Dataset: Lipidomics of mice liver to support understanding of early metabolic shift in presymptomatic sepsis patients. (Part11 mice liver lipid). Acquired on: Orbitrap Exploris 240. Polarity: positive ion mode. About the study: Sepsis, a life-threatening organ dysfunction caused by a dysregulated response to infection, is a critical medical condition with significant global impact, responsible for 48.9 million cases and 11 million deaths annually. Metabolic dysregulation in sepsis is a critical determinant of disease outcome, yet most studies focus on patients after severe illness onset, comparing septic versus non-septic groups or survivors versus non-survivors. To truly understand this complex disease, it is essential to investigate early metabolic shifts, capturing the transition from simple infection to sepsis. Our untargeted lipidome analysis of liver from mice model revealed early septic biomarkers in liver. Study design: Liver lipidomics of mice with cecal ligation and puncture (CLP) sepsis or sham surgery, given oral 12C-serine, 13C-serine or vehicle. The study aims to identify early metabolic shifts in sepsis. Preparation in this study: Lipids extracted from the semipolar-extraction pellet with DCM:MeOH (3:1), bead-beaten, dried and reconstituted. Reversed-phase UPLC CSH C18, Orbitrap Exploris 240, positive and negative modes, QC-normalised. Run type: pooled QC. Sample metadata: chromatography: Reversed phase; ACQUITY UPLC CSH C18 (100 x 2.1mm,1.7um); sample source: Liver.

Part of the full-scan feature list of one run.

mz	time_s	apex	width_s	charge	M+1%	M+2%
753.526	398	5.5e5	7	-	-	-
331.248	398	3.2e5	8	-	-	-
371.264	399	1.1e6	3	2	47	-
371.241	399	5.0e5	8	-	-	-
989.214	399	4.2e5	7	-	-	-
578.478	399	4.1e5	5	-	-	-
282.905	399	3.4e5	7	-	-	-
214.918	399	2.8e5	27	-	-	-
768.554	399	9.7e5	7	-	-	-
986.216	399	9.1e5	7	1	91	81
904.591	399	3.2e5	5	-	-	-
780.553	400	2.8e6	7	1	59	-
714.506	400	2.5e6	12	-	-	-
804.553	400	1.7e6	3	1	50	-
1000.268	400	1.7e6	7	1	87	78
388.394	400	1.1e6	80	-	-	-
892.301	400	7.6e5	7	1	79	68
360.363	400	6.3e5	27	1	31	-
730.537	400	5.1e5	5	1	53	25
482.405	400	3.9e5	16	-	-	-
763.510	400	3.4e5	5	-	-	-
909.313	400	3.3e5	7	-	-	-
716.515	400	3.8e5	7	-	-	-
990.524	401	9.7e5	3	1	48	-
725.557	402	2.7e6	5	1	48	15
962.530	402	1.2e6	13	1	43	-
487.742	402	3.3e5	3	-	-	-
896.538	402	1.6e6	12	-	-	-
965.542	402	7.9e5	3	-	-	-
892.535	402	6.9e5	3	-	-	-
840.196	402	6.0e5	10	-	-	-
628.194	403	9.1e5	38	-	-	-
864.229	403	8.7e5	6	-	-	-
1265.794	403	7.9e5	8	-	-	-
908.497	403	6.9e5	10	-	-	-
762.505	403	6.5e5	17	-	-	-
910.490	403	6.3e5	3	-	-	-
803.164	404	6.0e5	6	-	-	-
1228.827	404	3.1e6	6	-	-	-
826.546	404	2.8e6	8	-	-	-
